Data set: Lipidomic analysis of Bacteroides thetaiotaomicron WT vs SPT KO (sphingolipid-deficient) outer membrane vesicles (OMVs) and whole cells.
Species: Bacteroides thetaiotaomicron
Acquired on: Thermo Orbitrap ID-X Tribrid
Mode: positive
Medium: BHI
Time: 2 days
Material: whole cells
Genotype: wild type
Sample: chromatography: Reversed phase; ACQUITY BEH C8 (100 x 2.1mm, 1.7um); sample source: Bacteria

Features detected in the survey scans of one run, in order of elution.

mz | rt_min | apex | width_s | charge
255.159 | 3.55 | 7.3e4 | 3 | -
243.195 | 3.56 | 4.3e5 | 2 | 1
872.973 | 3.56 | 3.7e5 | 2 | 2
211.169 | 3.56 | 2.6e5 | 2 | 1
869.964 | 3.56 | 2.6e5 | 2 | 2
880.956 | 3.56 | 1.8e5 | 2 | 2
883.963 | 3.56 | 1.3e5 | 2 | 2
298.178 | 3.56 | 1.2e5 | 3 | -
588.396 | 3.56 | 8.5e4 | 2 | -
229.180 | 3.56 | 7.2e4 | 3 | -
404.337 | 3.57 | 1.7e5 | 2 | 1
312.290 | 3.57 | 1.1e5 | 2 | -
441.188 | 3.57 | 7.1e4 | 3 | -
378.228 | 3.58 | 4.5e5 | 2 | 1
330.300 | 3.58 | 3.7e5 | 2 | 1
729.294 | 3.58 | 3.3e5 | 2 | 1
765.366 | 3.58 | 1.2e5 | 2 | 1
297.076 | 3.58 | 8.7e4 | 2 | -
652.318 | 3.59 | 2.5e5 | 2 | 1
602.411 | 3.59 | 1.5e5 | 2 | 1
318.264 | 3.59 | 1.9e5 | 2 | -
646.438 | 3.59 | 1.2e5 | 3 | 1
252.193 | 3.59 | 1.0e5 | 2 | -
580.296 | 3.59 | 6.8e4 | 2 | -
427.209 | 3.60 | 3.4e5 | 2 | 1
451.230 | 3.60 | 3.1e5 | 2 | 1
309.167 | 3.60 | 2.0e5 | 3 | 1
287.185 | 3.60 | 1.8e5 | 3 | 1
429.248 | 3.60 | 1.4e5 | 2 | 1
294.204 | 3.60 | 1.4e5 | 2 | 1
374.327 | 3.60 | 1.3e5 | 2 | 1
354.212 | 3.60 | 8.6e4 | 3 | -
340.246 | 3.60 | 7.7e4 | 2 | -
690.464 | 3.60 | 7.5e4 | 3 | 1
426.306 | 3.61 | 2.2e5 | 3 | 1
268.263 | 3.61 | 9.5e4 | 3 | -
223.133 | 3.61 | 8.6e4 | 4 | -
371.239 | 3.61 | 8.0e4 | 3 | -
300.157 | 3.61 | 7.5e4 | 2 | -
237.233 | 3.61 | 6.5e4 | 2 | -
529.262 | 3.61 | 2.2e5 | 4 | 1
286.274 | 3.61 | 2.1e5 | 3 | 1
534.255 | 3.61 | 6.5e4 | 3 | -
250.112 | 3.62 | 3.0e5 | 2 | 1
308.256 | 3.62 | 7.3e4 | 3 | -
272.258 | 3.62 | 7.3e4 | 4 | -
283.274 | 3.62 | 6.6e4 | 2 | -
401.241 | 3.63 | 9.2e4 | 2 | -
243.099 | 3.63 | 8.9e4 | 2 | -
241.086 | 3.63 | 7.8e4 | 3 | -
510.306 | 3.63 | 3.3e5 | 2 | 1
609.388 | 3.63 | 3.3e5 | 2 | 1
326.267 | 3.63 | 3.0e5 | 2 | 1
304.285 | 3.63 | 2.4e5 | 2 | 1
332.162 | 3.63 | 2.4e5 | 2 | -
274.086 | 3.63 | 1.9e5 | 2 | -
260.258 | 3.63 | 1.8e5 | 2 | -
514.359 | 3.63 | 1.6e5 | 3 | 1
257.222 | 3.63 | 1.2e5 | 2 | -
437.215 | 3.63 | 7.9e4 | 2 | -
493.280 | 3.63 | 7.6e4 | 2 | -
225.102 | 3.63 | 7.0e4 | 2 | -
317.136 | 3.63 | 6.8e4 | 2 | -
225.149 | 3.63 | 6.5e4 | 4 | -
233.190 | 3.64 | 2.3e5 | 2 | 1
815.331 | 3.64 | 1.7e5 | 2 | 1
554.333 | 3.65 | 1.4e5 | 2 | 1
293.232 | 3.65 | 7.0e4 | 3 | -
738.355 | 3.65 | 2.7e5 | 2 | 1
338.267 | 3.65 | 1.8e5 | 2 | 1
242.175 | 3.65 | 1.7e5 | 5 | 1
295.227 | 3.65 | 1.5e5 | 3 | 1
254.209 | 3.65 | 7.1e4 | 2 | -
354.285 | 3.65 | 6.7e4 | 6 | -
350.987 | 3.66 | 1.5e5 | 2 | -
666.333 | 3.66 | 9.8e4 | 2 | 1
237.233 | 3.66 | 7.6e4 | 2 | -
331.002 | 3.67 | 4.3e5 | 2 | 1
312.113 | 3.67 | 2.3e5 | 2 | 1
348.990 | 3.67 | 1.7e5 | 2 | -
353.230 | 3.67 | 1.5e5 | 3 | 1
263.081 | 3.67 | 3.4e5 | 2 | 1
263.056 | 3.67 | 2.1e5 | 2 | -
223.064 | 3.67 | 1.9e5 | 2 | -
325.212 | 3.67 | 1.1e5 | 2 | -
332.183 | 3.67 | 7.5e4 | 3 | -
240.196 | 3.67 | 7.2e4 | 2 | -
358.332 | 3.68 | 1.0e5 | 2 | -
311.185 | 3.69 | 4.0e5 | 2 | 1
333.167 | 3.69 | 2.4e5 | 2 | 1
279.217 | 3.69 | 1.7e5 | 2 | 1
310.272 | 3.69 | 1.6e5 | 2 | 1
620.292 | 3.69 | 9.6e4 | 2 | -
295.274 | 3.69 | 7.2e4 | 2 | -
344.316 | 3.69 | 2.8e5 | 3 | 1
296.220 | 3.69 | 1.8e5 | 2 | 1
337.105 | 3.69 | 1.5e5 | 2 | -
270.279 | 3.69 | 1.0e5 | 2 | -
242.211 | 3.69 | 9.3e4 | 2 | -
415.269 | 3.69 | 6.9e4 | 6 | -
557.257 | 3.70 | 1.9e5 | 3 | 1
309.204 | 3.70 | 1.5e5 | 2 | 1
901.368 | 3.70 | 1.2e5 | 2 | 1
346.332 | 3.70 | 9.9e4 | 3 | -
552.302 | 3.70 | 7.9e4 | 3 | 1
824.392 | 3.71 | 2.8e5 | 2 | 1
360.251 | 3.71 | 1.2e5 | 2 | -
338.269 | 3.71 | 1.2e5 | 2 | -
300.290 | 3.71 | 4.8e5 | 3 | 1
322.272 | 3.71 | 1.8e5 | 2 | -
282.279 | 3.71 | 1.7e5 | 3 | 1
467.204 | 3.71 | 1.2e5 | 2 | 1
269.172 | 3.71 | 1.1e5 | 2 | -
371.241 | 3.71 | 9.4e4 | 2 | -
225.091 | 3.71 | 9.2e4 | 2 | -
377.173 | 3.71 | 9.1e4 | 2 | -
594.312 | 3.71 | 7.3e4 | 2 | -
308.220 | 3.72 | 4.1e5 | 3 | 1
295.190 | 3.72 | 4.0e5 | 2 | 1
450.270 | 3.72 | 1.3e5 | 3 | 1
337.180 | 3.72 | 1.2e5 | 2 | 1
752.370 | 3.72 | 1.1e5 | 2 | 1
236.201 | 3.72 | 8.5e4 | 2 | -
262.123 | 3.72 | 7.8e4 | 2 | -
339.155 | 3.72 | 1.3e5 | 2 | -
254.211 | 3.72 | 9.9e4 | 3 | -
455.225 | 3.72 | 9.2e4 | 3 | 1
299.162 | 3.73 | 1.9e5 | 2 | 1
484.348 | 3.73 | 1.7e5 | 3 | 1
572.401 | 3.73 | 1.3e5 | 3 | 1
415.141 | 3.73 | 9.9e4 | 2 | 1
365.164 | 3.73 | 9.8e4 | 2 | -
469.112 | 3.73 | 9.4e4 | 2 | -
680.349 | 3.73 | 8.7e4 | 2 | -
235.169 | 3.73 | 8.2e4 | 3 | -
237.185 | 3.73 | 7.2e4 | 3 | -
238.144 | 3.73 | 6.7e4 | 2 | -
370.332 | 3.74 | 1.4e5 | 3 | 1
429.281 | 3.74 | 8.0e4 | 2 | -
286.274 | 3.74 | 1.2e5 | 3 | 1
259.190 | 3.74 | 1.0e5 | 2 | -
228.269 | 3.74 | 9.5e4 | 2 | -
706.328 | 3.74 | 8.4e4 | 2 | 1
241.107 | 3.74 | 8.0e4 | 2 | -
227.162 | 3.74 | 6.5e4 | 2 | -
449.149 | 3.75 | 2.7e5 | 2 | 1
273.206 | 3.75 | 1.7e5 | 2 | -
466.176 | 3.75 | 9.6e4 | 2 | -
415.246 | 3.75 | 8.9e4 | 2 | -
267.157 | 3.75 | 7.9e4 | 2 | -
459.239 | 3.75 | 7.7e4 | 2 | -
910.428 | 3.76 | 1.8e5 | 2 | 1
450.379 | 3.76 | 3.5e5 | 2 | 1
268.225 | 3.76 | 2.3e5 | 2 | -
246.243 | 3.76 | 2.0e5 | 2 | 1
406.353 | 3.76 | 1.9e5 | 2 | 1
585.252 | 3.76 | 1.4e5 | 2 | 1
265.141 | 3.76 | 1.2e5 | 4 | -
580.297 | 3.76 | 1.2e5 | 3 | 1
478.301 | 3.76 | 1.0e5 | 4 | 1
443.264 | 3.76 | 9.5e4 | 4 | 1
228.232 | 3.76 | 7.5e4 | 2 | -
256.300 | 3.76 | 6.9e4 | 2 | -
225.149 | 3.77 | 2.3e5 | 3 | 1
384.215 | 3.77 | 1.9e5 | 2 | -
243.159 | 3.77 | 1.9e5 | 4 | 1
362.233 | 3.77 | 1.5e5 | 2 | 1
313.237 | 3.77 | 1.1e5 | 3 | -
253.180 | 3.77 | 1.1e5 | 3 | -
309.170 | 3.77 | 1.0e5 | 2 | -
349.094 | 3.77 | 9.7e4 | 4 | -
243.196 | 3.77 | 9.7e4 | 4 | -
838.407 | 3.77 | 8.5e4 | 2 | -
287.123 | 3.77 | 8.2e4 | 5 | -
364.282 | 3.77 | 7.5e4 | 2 | -
396.296 | 3.77 | 7.3e4 | 4 | -
435.215 | 3.77 | 6.7e4 | 2 | -
353.230 | 3.78 | 4.1e5 | 2 | 1
538.431 | 3.78 | 3.5e5 | 2 | 1
295.227 | 3.78 | 3.3e5 | 3 | 1
582.458 | 3.78 | 2.6e5 | 2 | 1
381.225 | 3.78 | 2.5e5 | 4 | 1
354.262 | 3.78 | 1.1e5 | 2 | -
277.216 | 3.78 | 1.1e5 | 4 | -
368.301 | 3.78 | 7.3e4 | 3 | -
324.287 | 3.78 | 3.0e5 | 2 | 1
432.368 | 3.78 | 3.0e5 | 3 | 1
543.260 | 3.78 | 2.4e5 | 2 | 2
1068.486 | 3.78 | 2.2e5 | 2 | 1
626.484 | 3.78 | 1.7e5 | 2 | -
284.295 | 3.78 | 1.6e5 | 2 | 1
670.510 | 3.78 | 1.2e5 | 2 | -
534.747 | 3.78 | 8.2e4 | 2 | 2
766.386 | 3.78 | 7.8e4 | 2 | 1
266.284 | 3.78 | 7.7e4 | 2 | -
254.211 | 3.79 | 2.2e5 | 2 | -
296.220 | 3.79 | 1.5e5 | 2 | -
483.220 | 3.79 | 1.2e5 | 2 | -
294.204 | 3.79 | 8.8e4 | 2 | -
516.208 | 3.80 | 4.8e5 | 4 | 1
478.265 | 3.80 | 4.6e5 | 2 | 1
316.285 | 3.80 | 3.5e5 | 2 | 1
276.196 | 3.80 | 2.5e5 | 3 | 1
996.464 | 3.80 | 1.2e5 | 2 | -
694.364 | 3.80 | 1.1e5 | 2 | -
371.076 | 3.80 | 9.7e4 | 4 | -
357.225 | 3.80 | 9.6e4 | 3 | -
285.290 | 3.80 | 8.5e4 | 2 | -
346.295 | 3.80 | 8.2e4 | 2 | -
298.274 | 3.80 | 3.7e5 | 2 | 1
306.246 | 3.80 | 3.6e5 | 2 | -
596.437 | 3.80 | 3.3e5 | 2 | 1
328.228 | 3.80 | 2.3e5 | 2 | 1
422.348 | 3.80 | 2.0e5 | 2 | 1
362.327 | 3.80 | 1.9e5 | 2 | -
640.463 | 3.80 | 1.4e5 | 2 | 1
406.896 | 3.80 | 1.2e5 | 14 | -
435.235 | 3.80 | 1.2e5 | 2 | -
518.332 | 3.80 | 1.1e5 | 2 | 1
385.050 | 3.80 | 9.4e4 | 4 | -
684.489 | 3.80 | 8.8e4 | 2 | -
378.924 | 3.80 | 8.5e4 | 13 | -
387.047 | 3.80 | 8.4e4 | 4 | -
270.225 | 3.80 | 7.9e4 | 2 | -
248.966 | 3.80 | 7.5e4 | 7 | -
441.298 | 3.80 | 7.4e4 | 33 | -
510.400 | 3.81 | 4.0e5 | 2 | 1
466.374 | 3.81 | 3.8e5 | 2 | 1
289.289 | 3.81 | 2.8e5 | 5 | -
256.227 | 3.81 | 2.4e5 | 2 | -
388.342 | 3.81 | 2.0e5 | 3 | 1
606.385 | 3.81 | 1.6e5 | 2 | -
482.883 | 3.81 | 1.5e5 | 51 | -
562.359 | 3.81 | 1.3e5 | 2 | 1
278.209 | 3.81 | 1.3e5 | 3 | -
290.268 | 3.81 | 1.2e5 | 1 | -
270.279 | 3.81 | 9.5e4 | 2 | -
386.864 | 3.81 | 9.2e4 | 13 | -
924.444 | 3.81 | 7.4e4 | 2 | -
497.272 | 3.81 | 6.6e4 | 3 | -
554.426 | 3.82 | 3.9e5 | 2 | 1
598.453 | 3.82 | 2.5e5 | 2 | 1
650.411 | 3.82 | 1.4e5 | 3 | 1
630.442 | 3.82 | 1.2e5 | 3 | 1
354.298 | 3.82 | 1.2e5 | 2 | -
700.427 | 3.82 | 9.0e4 | 2 | -
628.184 | 3.82 | 8.8e4 | 1 | -
744.453 | 3.82 | 8.5e4 | 2 | -
428.241 | 3.82 | 7.9e4 | 2 | -
415.246 | 3.82 | 7.4e4 | 1 | -
511.251 | 3.82 | 3.7e5 | 3 | 1
506.296 | 3.82 | 1.6e5 | 3 | 1
642.479 | 3.82 | 1.5e5 | 2 | 1
257.211 | 3.82 | 1.3e5 | 2 | -
367.246 | 3.82 | 1.1e5 | 2 | -
542.390 | 3.82 | 1.1e5 | 4 | -
577.765 | 3.82 | 1.0e5 | 2 | 2
694.437 | 3.82 | 9.7e4 | 2 | 1
686.505 | 3.82 | 9.2e4 | 2 | -
306.204 | 3.82 | 7.7e4 | 5 | -
1154.522 | 3.82 | 7.5e4 | 2 | 1
738.463 | 3.82 | 7.0e4 | 4 | 1
230.248 | 3.83 | 4.0e5 | 2 | -
674.469 | 3.83 | 3.9e5 | 3 | 1
322.235 | 3.83 | 1.5e5 | 3 | -
282.279 | 3.83 | 1.3e5 | 2 | -
608.291 | 3.83 | 9.6e4 | 2 | 1
613.247 | 3.83 | 8.7e4 | 2 | 1
441.155 | 3.84 | 4.1e5 | 2 | 1
301.285 | 3.84 | 1.8e5 | 2 | -
415.139 | 3.84 | 9.7e4 | 2 | -
240.232 | 3.84 | 7.9e4 | 3 | -
387.108 | 3.84 | 7.6e4 | 2 | -
344.316 | 3.84 | 2.2e5 | 3 | 1
366.298 | 3.84 | 1.7e5 | 2 | 1
270.316 | 3.84 | 9.7e4 | 2 | -
550.268 | 3.84 | 6.9e4 | 2 | 2
349.060 | 3.85 | 2.4e5 | 2 | -
343.209 | 3.85 | 1.6e5 | 2 | -
338.267 | 3.85 | 1.1e5 | 2 | -
568.406 | 3.85 | 7.9e4 | 2 | -
354.285 | 3.86 | 4.5e5 | 2 | 1
295.227 | 3.86 | 2.8e5 | 2 | 1
568.348 | 3.86 | 2.2e5 | 2 | 1
404.264 | 3.86 | 2.2e5 | 2 | -
270.279 | 3.86 | 1.6e5 | 2 | -
524.322 | 3.86 | 1.4e5 | 2 | -
414.895 | 3.86 | 1.3e5 | 72 | -
420.912 | 3.86 | 1.1e5 | 13 | -
524.379 | 3.86 | 1.0e5 | 2 | -
330.240 | 3.86 | 9.0e4 | 2 | -
474.884 | 3.86 | 8.9e4 | 16 | -
480.353 | 3.86 | 6.8e4 | 2 | -
308.258 | 3.86 | 6.8e4 | 2 | -
272.241 | 3.86 | 3.6e5 | 2 | 1
656.400 | 3.86 | 3.2e5 | 2 | 1
700.427 | 3.86 | 3.0e5 | 2 | 1
312.233 | 3.86 | 2.8e5 | 2 | -
744.453 | 3.86 | 2.7e5 | 2 | 1
612.374 | 3.86 | 2.7e5 | 2 | 1
409.220 | 3.86 | 1.8e5 | 2 | -
468.867 | 3.86 | 1.4e5 | 15 | -
341.232 | 3.86 | 1.4e5 | 2 | 1
325.212 | 3.86 | 1.4e5 | 2 | -
277.216 | 3.86 | 1.1e5 | 2 | -
324.893 | 3.86 | 9.9e4 | 14 | -
646.443 | 3.86 | 9.6e4 | 2 | -
229.180 | 3.86 | 9.2e4 | 2 | -
920.557 | 3.86 | 9.0e4 | 2 | 1
344.211 | 3.86 | 7.0e4 | 2 | -
256.264 | 3.87 | 4.1e5 | 2 | 1
409.175 | 3.87 | 3.8e5 | 2 | 1
788.479 | 3.87 | 2.6e5 | 2 | 1
350.305 | 3.87 | 2.1e5 | 3 | 1
491.309 | 3.87 | 1.9e5 | 2 | 2
832.506 | 3.87 | 1.7e5 | 2 | 1
876.531 | 3.87 | 1.7e5 | 2 | 1
557.348 | 3.87 | 1.5e5 | 2 | -
270.206 | 3.87 | 1.4e5 | 4 | -
332.280 | 3.87 | 1.4e5 | 2 | -
513.322 | 3.87 | 1.4e5 | 2 | -
535.335 | 3.87 | 1.1e5 | 2 | 2
447.283 | 3.87 | 1.0e5 | 2 | -
469.296 | 3.87 | 1.0e5 | 3 | 2
552.411 | 3.87 | 9.4e4 | 2 | -
224.237 | 3.87 | 8.3e4 | 2 | -
579.362 | 3.87 | 7.8e4 | 2 | 2
445.246 | 3.87 | 7.6e4 | 2 | -
593.286 | 3.88 | 1.4e5 | 2 | 2
258.279 | 3.88 | 8.6e4 | 2 | -
415.188 | 3.88 | 7.2e4 | 2 | -
526.359 | 3.88 | 6.9e4 | 2 | -
880.755 | 3.88 | 4.1e5 | 2 | 1
447.915 | 3.88 | 3.1e5 | 2 | -
508.385 | 3.88 | 2.0e5 | 2 | -
470.841 | 3.88 | 1.8e5 | 2 | 1
438.876 | 3.88 | 1.5e5 | 2 | -
445.918 | 3.88 | 1.4e5 | 2 | -
451.909 | 3.88 | 1.1e5 | 2 | -
272.258 | 3.88 | 1.1e5 | 2 | -
361.154 | 3.88 | 1.1e5 | 2 | -
466.847 | 3.88 | 1.0e5 | 2 | -
324.913 | 3.88 | 1.0e5 | 2 | -
460.859 | 3.88 | 9.1e4 | 2 | -
514.841 | 3.88 | 8.2e4 | 2 | -
534.364 | 3.88 | 7.2e4 | 2 | -
432.868 | 3.88 | 6.9e4 | 3 | -
395.363 | 3.88 | 6.8e4 | 2 | -
464.358 | 3.89 | 4.0e5 | 2 | 1
888.743 | 3.89 | 3.1e5 | 2 | 1
449.912 | 3.89 | 2.4e5 | 2 | -
468.844 | 3.89 | 2.0e5 | 2 | -
374.363 | 3.89 | 1.2e5 | 2 | -
878.758 | 3.89 | 1.2e5 | 2 | -
342.300 | 3.89 | 1.1e5 | 2 | -
208.953 | 3.89 | 7.3e4 | 2 | -
578.390 | 3.89 | 6.7e4 | 2 | -
376.306 | 3.90 | 3.2e5 | 2 | 1
245.267 | 3.90 | 2.9e5 | 2 | -
241.216 | 3.90 | 1.0e5 | 2 | -
534.291 | 3.90 | 1.5e5 | 2 | -
539.247 | 3.90 | 1.3e5 | 2 | 1
365.290 | 3.91 | 3.2e5 | 3 | -
313.321 | 3.91 | 2.9e5 | 2 | 1
338.267 | 3.91 | 1.3e5 | 2 | 1
688.484 | 3.91 | 8.3e4 | 3 | 1
398.230 | 3.92 | 3.6e5 | 3 | 1
378.322 | 3.92 | 2.9e5 | 2 | 1
268.264 | 3.92 | 2.8e5 | 2 | 1
368.314 | 3.92 | 2.4e5 | 2 | 1
346.332 | 3.92 | 2.1e5 | 2 | 1
257.175 | 3.92 | 1.6e5 | 3 | 1
636.305 | 3.92 | 1.5e5 | 2 | 2
257.211 | 3.92 | 1.5e5 | 4 | 1
292.263 | 3.92 | 1.0e5 | 2 | -
600.432 | 3.92 | 9.0e4 | 3 | 1
279.157 | 3.92 | 7.8e4 | 4 | -
300.326 | 3.92 | 6.8e4 | 3 | -
296.222 | 3.92 | 1.6e5 | 2 | 1
456.236 | 3.92 | 1.2e5 | 3 | -
732.511 | 3.92 | 6.8e4 | 3 | 1
239.164 | 3.93 | 6.5e4 | 5 | -
715.334 | 3.94 | 4.7e5 | 2 | 2
458.234 | 3.94 | 1.5e5 | 2 | -
226.253 | 3.94 | 1.2e5 | 3 | 1
443.183 | 3.94 | 9.7e4 | 2 | -
267.195 | 3.94 | 8.9e4 | 9 | -
336.251 | 3.94 | 1.0e5 | 2 | -
423.258 | 3.94 | 1.0e5 | 2 | -
289.177 | 3.94 | 9.5e4 | 2 | -
497.236 | 3.94 | 7.5e4 | 3 | -
227.248 | 3.94 | 7.2e4 | 2 | -
308.220 | 3.94 | 7.1e4 | 2 | -
331.188 | 3.95 | 4.8e5 | 2 | 1
277.180 | 3.95 | 3.5e5 | 2 | 1
271.227 | 3.95 | 3.0e5 | 2 | 1
291.195 | 3.95 | 1.9e5 | 2 | 1
251.248 | 3.95 | 7.6e4 | 2 | -
279.193 | 3.95 | 7.6e4 | 2 | -
492.280 | 3.96 | 1.3e5 | 3 | -
